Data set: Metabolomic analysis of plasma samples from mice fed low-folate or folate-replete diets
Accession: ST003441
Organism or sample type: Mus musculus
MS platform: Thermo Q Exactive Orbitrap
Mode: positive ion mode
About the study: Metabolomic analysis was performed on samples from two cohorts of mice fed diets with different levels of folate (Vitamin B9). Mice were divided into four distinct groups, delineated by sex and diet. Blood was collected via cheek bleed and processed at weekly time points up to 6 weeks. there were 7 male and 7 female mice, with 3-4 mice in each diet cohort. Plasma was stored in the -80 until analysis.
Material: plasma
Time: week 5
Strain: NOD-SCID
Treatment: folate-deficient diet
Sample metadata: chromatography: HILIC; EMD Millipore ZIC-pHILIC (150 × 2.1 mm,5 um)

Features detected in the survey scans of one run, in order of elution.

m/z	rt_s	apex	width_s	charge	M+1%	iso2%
138.055	405	7.6e5	14	-	-	-
211.069	405	4.6e5	14	1	23	-
166.086	405	3.9e5	20	-	-	-
186.076	405	2.7e5	12	-	-	-
828.644	405	1.7e5	37	-	-	-
90.065	405	8.2e4	8	-	-	-
131.962	405	7.8e4	13	-	-	-
150.112	406	4.3e5	13	-	-	-
244.079	406	3.9e5	15	-	-	-
119.016	406	3.2e5	12	-	-	-
128.953	406	2.1e5	33	-	-	-
228.134	406	1.6e5	18	-	-	-
814.686	406	1.5e5	37	-	-	-
182.067	406	1.5e5	13	-	-	-
873.993	406	1.2e5	9	-	-	-
318.191	406	1.1e5	7	-	-	-
834.816	406	9.6e4	14	-	-	-
413.778	406	9.6e4	32	-	-	-
303.155	406	9.4e4	7	-	-	-
134.060	407	1.2e5	12	-	-	-
87.511	407	1.2e5	13	-	-	-
245.161	407	9.0e4	14	-	-	-
206.140	407	8.4e4	11	-	-	-
166.107	408	1.8e5	11	-	-	-
192.888	408	1.6e5	52	-	-	-
283.138	408	1.3e5	12	-	-	-
835.217	408	1.2e5	8	-	-	-
842.400	408	1.1e5	14	-	-	-
277.199	408	1.1e5	25	-	-	-
812.670	408	1.0e5	13	-	-	-
161.092	408	9.9e4	18	-	-	-
137.096	408	8.7e4	27	-	-	-
139.044	409	6.5e5	11	-	-	-
139.043	409	3.1e5	8	-	-	-
194.886	409	1.7e5	27	-	-	-
180.077	409	1.4e5	12	-	-	-
201.123	409	9.3e4	17	-	-	-
614.180	411	7.3e5	62	1	40	-
114.055	411	5.8e5	14	-	-	-
121.966	411	5.2e5	155	-	-	-
198.087	411	3.9e5	17	-	-	-
315.166	411	1.3e5	24	-	-	-
170.970	411	1.3e5	9	-	-	-
217.068	411	1.2e5	9	-	-	-
224.113	411	1.1e5	12	-	-	-
369.008	411	9.4e4	9	-	-	-
120.066	411	8.5e4	23	-	-	-
118.123	412	5.7e5	14	-	-	-
286.076	412	4.8e5	14	-	-	-
291.031	412	4.1e5	14	-	-	-
768.656	412	2.7e5	53	2	140	-
330.931	412	2.0e5	14	-	-	-
354.156	412	1.9e5	9	-	-	-
332.929	412	1.8e5	14	-	-	-
243.996	412	1.6e5	14	-	-	-
261.121	412	1.6e5	14	-	-	-
152.082	412	1.3e5	11	-	-	-
927.907	412	1.3e5	12	-	-	-
231.134	412	1.1e5	20	-	-	-
86.951	412	1.1e5	9	-	-	-
638.157	412	1.0e5	24	-	-	-
228.123	412	9.4e4	24	-	-	-
93.045	413	2.2e5	14	-	-	-
134.081	413	2.0e5	15	-	-	-
656.169	413	1.8e5	33	-	-	-
319.136	413	1.4e5	13	-	-	-
896.144	413	1.3e5	17	-	-	-
94.052	413	1.2e5	9	-	-	-
729.869	413	1.2e5	26	-	-	-
876.996	413	1.2e5	9	-	-	-
290.035	413	1.2e5	13	-	-	-
302.121	413	1.1e5	9	-	-	-
215.035	413	1.0e5	33	-	-	-
151.087	413	8.5e4	6	-	-	-
758.832	413	8.2e4	11	-	-	-
241.998	414	3.6e5	13	-	-	-
188.128	414	3.5e5	13	-	-	-
240.095	414	3.4e5	12	-	-	-
212.178	414	3.2e5	21	-	-	-
878.270	414	3.0e5	18	-	-	-
871.275	414	2.8e5	30	-	-	-
405.199	414	2.5e5	25	-	-	-
877.769	414	1.7e5	9	-	-	-
139.061	414	1.6e5	7	-	-	-
190.107	414	1.4e5	76	-	-	-
364.053	414	1.3e5	7	-	-	-
212.115	414	1.2e5	21	-	-	-
256.129	414	1.2e5	19	-	-	-
156.138	414	1.1e5	50	-	-	-
168.077	414	1.0e5	9	-	-	-
84.620	414	9.3e4	8	-	-	-
366.210	414	8.5e4	11	-	-	-
90.066	414	7.8e4	25	-	-	-
89.618	414	7.3e4	18	-	-	-
139.093	415	4.6e5	9	-	-	-
159.076	415	3.3e5	14	-	-	-
280.139	415	3.0e5	17	-	-	-
285.079	415	1.1e5	12	-	-	-
226.180	415	1.1e5	19	-	-	-
615.527	415	1.0e5	18	-	-	-
99.205	415	6.7e4	5	-	-	-
870.846	416	7.1e5	26	-	-	-
194.118	416	4.2e5	159	-	-	-
193.095	416	1.6e5	47	-	-	-
245.077	416	1.3e5	12	-	-	-
758.741	416	1.2e5	7	-	-	-
525.374	416	1.0e5	13	-	-	-
208.118	416	8.2e4	6	-	-	-
187.058	418	7.0e5	11	-	-	-
123.964	418	2.8e5	92	-	-	-
827.263	418	2.5e5	32	-	-	-
74.024	418	1.7e5	12	-	-	-
391.960	418	1.1e5	13	-	-	-
371.101	418	1.1e5	19	-	-	-
251.047	418	7.6e4	11	-	-	-
201.087	419	5.2e5	13	-	-	-
768.906	419	4.4e5	32	2	82	-
218.114	419	2.9e5	12	-	-	-
140.118	419	2.2e5	144	-	-	-
210.899	419	1.8e5	44	-	-	-
886.430	419	1.4e5	19	-	-	-
128.082	419	1.0e5	15	-	-	-
206.140	419	8.3e4	7	-	-	-
763.263	419	7.8e4	10	-	-	-
657.202	420	4.9e5	57	-	-	-
188.103	420	2.3e5	13	-	-	-
870.272	420	2.0e5	23	-	-	-
890.713	420	1.7e5	37	-	-	-
234.918	420	1.7e5	93	-	-	-
828.894	420	1.3e5	12	-	-	-
212.033	420	1.1e5	33	-	-	-
209.056	420	1.1e5	11	-	-	-
870.416	421	4.6e5	8	-	-	-
212.897	421	1.5e5	86	-	-	-
396.916	421	1.3e5	47	-	-	-
774.401	421	1.2e5	9	-	-	-
828.265	421	1.2e5	13	-	-	-
462.146	421	1.0e5	30	-	-	-
163.075	421	9.1e4	19	-	-	-
212.106	422	7.7e5	43	-	-	-
870.560	422	5.8e5	31	-	-	-
217.155	422	5.5e5	13	-	-	-
111.055	422	3.7e5	18	-	-	-
212.128	422	1.6e5	17	-	-	-
876.661	422	1.5e5	11	-	-	-
170.056	422	1.0e5	10	-	-	-
99.206	422	8.1e4	7	-	-	-
99.221	424	1.3e5	30	-	-	-
99.237	424	1.1e5	13	-	-	-
149.060	424	8.7e4	6	-	-	-
870.703	425	7.6e5	13	-	-	-
166.072	425	4.4e5	12	-	-	-
99.254	425	1.2e5	10	-	-	-
745.254	425	1.0e5	11	-	-	-
341.174	425	9.8e4	10	-	-	-
764.745	426	1.7e5	13	-	-	-
769.658	426	1.6e5	26	-	-	-
729.367	426	1.5e5	11	-	-	-
273.048	426	1.1e5	13	-	-	-
728.948	426	1.1e5	18	-	-	-
87.510	426	1.1e5	13	-	-	-
380.173	426	8.6e4	9	-	-	-
198.112	426	8.2e4	12	-	-	-
627.532	426	7.5e4	7	-	-	-
129.102	427	6.2e5	13	-	-	-
871.418	427	3.2e5	11	-	-	-
84.081	427	2.9e5	13	-	-	-
186.160	427	2.0e5	97	-	-	-
296.132	427	1.7e5	17	-	-	-
84.508	427	1.7e5	13	-	-	-
896.004	427	1.3e5	14	-	-	-
184.108	427	1.1e5	18	-	-	-
244.118	427	1.1e5	15	-	-	-
99.190	427	6.7e4	19	-	-	-
758.640	428	1.3e5	20	-	-	-
891.144	428	1.0e5	10	-	-	-
434.334	428	8.9e4	40	-	-	-
317.111	428	8.4e4	11	-	-	-
781.503	430	5.9e5	13	-	-	-
178.107	430	5.4e5	13	-	-	-
257.074	430	4.0e5	12	-	-	-
118.090	430	3.6e5	14	-	-	-
262.091	430	2.5e5	14	-	-	-
782.129	430	1.8e5	12	-	-	-
874.136	430	1.4e5	12	-	-	-
81.471	430	1.2e5	8	-	-	-
867.441	430	1.2e5	7	-	-	-
120.093	430	9.5e4	6	-	-	-
781.377	431	5.5e5	30	-	-	-
500.296	431	3.6e5	13	-	-	-
159.113	431	3.3e5	13	-	-	-
283.126	431	2.3e5	14	-	-	-
732.263	431	2.1e5	9	-	-	-
99.238	431	1.8e5	15	-	-	-
221.034	431	1.7e5	15	-	-	-
99.205	431	1.4e5	30	-	-	-
207.019	431	1.4e5	11	-	-	-
80.049	431	1.3e5	15	-	-	-
109.076	431	1.2e5	91	-	-	-
99.253	431	1.2e5	8	-	-	-
